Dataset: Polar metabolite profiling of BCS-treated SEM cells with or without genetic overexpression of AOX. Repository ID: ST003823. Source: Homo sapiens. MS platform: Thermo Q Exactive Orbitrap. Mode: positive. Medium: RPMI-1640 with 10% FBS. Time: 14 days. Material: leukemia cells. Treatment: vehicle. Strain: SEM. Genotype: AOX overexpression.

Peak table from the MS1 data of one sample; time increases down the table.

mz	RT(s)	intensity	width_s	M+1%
272.137	39	4.2e4	97	-
237.195	42	4.5e5	64	19
182.190	62	2.3e5	48	-
211.180	78	4.7e4	69	-
884.535	103	4.7e5	6	-
387.287	103	1.9e5	6	-
341.303	103	1.2e5	8	-
886.546	104	4.5e5	8	-
885.539	104	4.5e5	7	-
339.287	104	3.9e5	9	-
932.615	104	2.9e5	7	53
280.262	104	2.5e5	6	-
909.539	104	1.6e5	6	-
928.585	104	1.5e5	6	-
214.090	104	1.5e5	8	-
575.500	104	1.5e5	6	-
810.519	104	1.1e5	6	-
243.054	104	9.3e4	6	-
860.530	104	9.2e4	6	-
603.532	106	6.1e5	10	41
625.513	106	6.0e5	10	41
869.364	106	3.8e5	6	69
87.839	106	3.3e5	7	-
930.600	106	2.4e5	6	-
863.554	106	1.9e5	6	-
865.569	106	1.9e5	7	-
87.950	106	1.5e5	6	-
599.501	106	1.5e5	6	-
691.305	107	5.5e5	7	-
680.471	107	4.5e5	9	54
880.580	107	4.4e5	10	53
672.267	107	4.0e5	6	-
722.504	107	3.7e5	9	-
610.177	107	3.6e5	10	51
646.250	107	2.6e5	7	-
774.534	107	2.6e5	4	65
443.302	107	2.4e5	9	-
653.545	107	2.1e5	7	-
721.500	107	2.1e5	7	-
85.170	107	1.3e5	7	-
